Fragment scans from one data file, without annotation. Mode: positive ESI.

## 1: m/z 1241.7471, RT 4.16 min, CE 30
158.9641[376]
216.9227[197]
226.8361[97]
226.8395[243]
226.8439[565]
226.8499[625]
226.8529[566]
226.8567[418]
226.8594[182]
226.8815[42]
226.9514[1000]
352.8971[59]
362.9265[129]
420.8840[87]
430.9139[133]
488.8737[42]
498.8997[49]
556.8608[72]
566.8879[74]
624.8461[112]
634.8750[48]
692.8337[138]
702.8630[54]
760.8242[94]
935.8027[53]
969.7961[156]
1003.7912[266]
1004.2943[45]
1037.7849[292]
1071.7792[369]
1072.2814[47]
1105.7737[337]
1106.2734[77]
1139.7671[198]
1173.7523[99]
1173.7673[52]

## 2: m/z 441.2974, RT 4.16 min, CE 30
226.8409[151]
226.8460[262]
226.8490[296]
226.8573[130]
380.3880[108]
441.2965[1000]

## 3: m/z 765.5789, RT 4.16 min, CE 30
80.9480[635]
82.9450[142]
138.9064[136]
140.9036[49]
196.8651[318]
198.8621[168]
226.8425[196]
226.8584[107]
254.8236[402]
256.8206[423]
258.8178[73]
314.7801[32]
370.7404[135]
372.7384[279]
374.7357[109]
428.7002[31]
430.6963[131]
432.6934[53]
486.6576[41]
488.6553[135]
490.6527[85]
548.6108[31]
602.5761[59]
604.5726[719]
606.5694[1000]
659.5746[33]

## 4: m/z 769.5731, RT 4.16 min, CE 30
80.9480[700]
82.9450[274]
138.9064[126]
140.9033[128]
196.8654[147]
198.8622[275]
200.8591[106]
226.8418[110]
226.8579[81]
254.8235[154]
256.8206[430]
258.8178[353]
260.8153[44]
314.7799[42]
372.7377[177]
374.7355[244]
376.7327[116]
430.6982[64]
432.6940[124]
434.6902[80]
488.6555[42]
490.6522[110]
606.5689[332]
608.5668[1000]
610.5632[604]

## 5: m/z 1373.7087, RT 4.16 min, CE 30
158.9642[447]
216.9227[567]
226.8452[914]
226.8496[1000]
226.8629[213]
226.8731[111]
226.9514[978]
352.8975[295]
362.9264[257]
420.8847[434]
421.8895[80]
430.9142[223]
488.8720[160]
556.8585[135]
624.8444[64]
760.8224[62]
828.8094[79]
896.7975[102]
964.7832[202]
1032.7727[188]
1033.7736[67]
1100.7589[472]
1101.7623[200]
1134.7520[103]
1135.7505[87]
1168.7455[308]
1169.7463[248]
1203.7394[109]
1236.7310[312]
1237.7335[250]
1271.7189[92]
1304.7229[101]
1305.7168[120]
1305.7347[75]

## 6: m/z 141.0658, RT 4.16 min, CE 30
95.0604[1000]
141.0658[588]

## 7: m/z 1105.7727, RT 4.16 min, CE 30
158.9641[463]
216.9226[211]
226.8368[112]
226.8415[218]
226.8466[501]
226.8492[533]
226.8537[379]
226.8576[217]
226.9514[1000]
294.9391[50]
352.8972[94]
362.9266[187]
420.8848[157]
430.9135[200]
488.8719[68]
498.9010[53]
556.8584[124]
566.8876[79]
624.8461[101]
634.8754[36]
692.8348[98]
702.8636[39]
760.8209[51]
833.8221[54]
867.8176[106]
901.8105[203]
935.8047[277]
969.7960[268]
1003.7914[224]
1037.7874[140]

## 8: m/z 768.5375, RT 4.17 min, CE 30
80.9480[610]
82.9450[83]
138.9064[100]
196.8651[235]
198.8620[98]
226.8277[28]
226.8404[134]
226.8579[140]
254.8234[291]
256.8205[164]
258.8182[33]
312.7825[117]
314.7798[75]
370.7413[116]
372.7381[100]
428.6999[126]
430.6963[152]
432.6932[37]
434.6915[32]
488.6550[49]
550.6063[31]
552.6052[78]
554.6013[55]
606.5713[32]
607.6076[28]
608.5668[39]
660.5351[167]
662.5307[1000]
662.6039[27]

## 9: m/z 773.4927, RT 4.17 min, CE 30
80.9480[748]
82.9450[141]
138.9064[165]
140.9037[49]
196.8650[289]
198.8622[130]
200.8593[38]
226.8492[307]
254.8236[517]
256.8206[311]
258.8176[105]
260.8154[42]
312.7823[87]
314.7793[56]
370.7409[154]
372.7383[134]
376.7325[52]
428.6985[71]
430.6968[99]
488.6557[61]
602.5764[32]
604.5720[108]
608.5697[45]
610.5637[122]
612.5588[142]
614.5572[40]
664.5287[34]
666.5257[43]
718.4925[93]
720.4895[1000]
761.5155[103]

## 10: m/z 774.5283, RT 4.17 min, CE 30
82.9450[310]
138.9068[99]
140.9035[87]
196.8650[200]
198.8620[349]
200.8592[158]
226.8490[371]
254.8232[168]
256.8205[405]
258.8176[260]
260.8155[37]
312.7829[38]
314.7796[159]
316.7762[156]
318.7738[61]
372.7380[124]
374.7351[167]
376.7328[58]
430.6959[118]
432.6931[221]
434.6906[159]
490.6528[61]
664.5266[156]
666.5255[979]
668.5225[1000]

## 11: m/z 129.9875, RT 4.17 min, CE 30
41.0385[66]
57.0699[842]
74.0965[1000]
84.0808[208]

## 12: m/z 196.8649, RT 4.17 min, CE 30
80.9479[1000]
196.8649[12]

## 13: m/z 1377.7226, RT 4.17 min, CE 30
158.9642[175]
216.9228[120]
226.8369[197]
226.8395[309]
226.8448[974]
226.8472[243]
226.8539[1000]
226.8571[648]
226.8621[227]
226.9515[460]
362.9262[104]
692.8320[74]
760.8239[79]
1105.7709[78]
1139.7676[141]
1173.7582[170]
1207.7540[202]
1241.7455[163]
1275.7395[113]
1309.7279[73]

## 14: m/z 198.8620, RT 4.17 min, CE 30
70.0652[18]
71.0493[13]
74.0965[18]
80.9480[1000]
81.0336[18]
82.9450[502]
99.0441[26]
112.0757[15]
171.0870[18]
181.0529[13]
198.8624[25]

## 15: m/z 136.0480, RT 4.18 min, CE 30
91.0543[29]
92.0472[5]
96.0682[5]
109.0760[11]
136.0482[1000]

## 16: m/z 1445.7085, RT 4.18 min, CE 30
158.9641[413]
216.9224[253]
226.8448[978]
226.8606[241]
226.9513[1000]
362.9256[156]
430.9127[112]
1173.7542[201]
1207.7532[213]
1241.7518[299]
1275.7427[417]
1309.7225[270]
1343.7222[228]
1377.7181[176]

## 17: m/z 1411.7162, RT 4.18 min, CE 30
158.9639[154]
216.9228[103]
226.8487[1000]
226.8549[156]
226.8755[69]
226.9512[395]
362.9267[65]
1139.7617[124]
1173.7567[184]
1207.7505[177]
1241.7472[188]
1275.7393[102]
1309.7317[117]

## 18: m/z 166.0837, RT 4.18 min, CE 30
58.0652[10]
100.1122[32]
120.0808[25]
166.0838[1000]

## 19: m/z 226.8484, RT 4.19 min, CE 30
90.9767[1000]
158.9640[324]

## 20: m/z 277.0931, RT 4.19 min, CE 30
114.0662[1000]
277.0932[80]

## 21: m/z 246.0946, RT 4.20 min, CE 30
57.0336[17]
62.9818[68]
73.0286[15]
84.0809[15]
85.0286[19]
86.0714[13]
114.0662[1000]
115.0388[12]
133.0496[14]
147.9981[103]
158.0189[237]
159.0029[90]
215.0405[26]
226.8447[32]
226.8489[12]
228.0720[14]
228.1235[14]
246.0947[373]

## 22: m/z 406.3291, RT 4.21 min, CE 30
226.8493[349]
230.1008[68]
360.3237[132]
406.3293[1000]

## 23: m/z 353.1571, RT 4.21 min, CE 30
80.9479[142]
90.9766[173]
148.9351[106]
216.9227[124]
226.8490[567]
353.1566[1000]

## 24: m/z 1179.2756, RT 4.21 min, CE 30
158.9642[452]
226.8350[16]
226.8518[102]
226.9514[1000]
227.9548[18]
294.9391[78]
362.9265[407]
430.9137[310]
431.9161[11]
498.9013[53]
566.8885[47]
634.8763[46]
702.8632[72]
770.8506[197]
771.8532[13]
838.8381[174]
906.8253[415]
907.8291[23]
940.8177[27]
974.8123[220]
975.3126[17]
975.8182[16]
1008.8064[50]
1009.3021[19]
1042.8000[240]
1043.2880[17]
1043.7988[13]
1076.7946[27]
1110.7882[70]

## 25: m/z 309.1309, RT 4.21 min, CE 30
59.0492[112]
226.8434[148]
226.8500[419]
286.0281[120]
309.1307[1000]

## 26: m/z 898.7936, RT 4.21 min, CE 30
158.9640[471]
216.9226[103]
218.9195[494]
226.8554[30]
226.9513[1000]
227.9554[15]
228.9555[52]
286.9069[22]
294.9390[35]
352.8971[36]
354.8946[194]
362.9261[102]
420.8843[25]
422.8822[104]
430.9152[47]
490.8700[65]
498.8995[23]
558.8569[102]
566.8902[21]
626.8446[425]
634.8749[40]
692.8358[16]
694.8320[418]
702.8640[18]
762.8195[394]
830.8057[113]
898.7995[16]

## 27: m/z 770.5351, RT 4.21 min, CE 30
80.9480[635]
82.9450[139]
138.9064[105]
140.9037[42]
196.8651[232]
198.8621[152]
226.8428[163]
226.8587[78]
254.8236[236]
256.8209[211]
258.8178[54]
312.7832[70]
314.7792[103]
316.7766[31]
370.7404[59]
372.7378[123]
374.7349[51]
428.6996[62]
430.6963[173]
432.6931[78]
488.6549[63]
548.6115[35]
554.6016[27]
662.5309[391]
664.5280[1000]

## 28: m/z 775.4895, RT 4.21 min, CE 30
82.9451[124]
138.9064[115]
140.9033[49]
196.8651[221]
198.8621[146]
200.8589[25]
226.8439[138]
226.8598[39]
254.8236[341]
256.8206[328]
258.8177[73]
312.7825[52]
314.7795[43]
316.7754[17]
370.7412[73]
372.7379[150]
374.7354[55]
428.6999[32]
430.6980[92]
432.6938[36]
488.6541[51]
490.6524[34]
604.5732[38]
606.5699[77]
612.5577[40]
614.5569[30]
664.5267[18]
668.5196[19]
720.4899[183]
722.4868[1000]
761.5176[24]
763.5132[105]

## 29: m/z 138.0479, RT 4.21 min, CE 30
92.0496[399]
94.0652[1000]
110.0600[515]

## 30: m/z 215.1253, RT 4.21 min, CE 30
174.0914[732]
186.0913[226]
200.0849[304]
200.0948[525]
215.1269[1000]
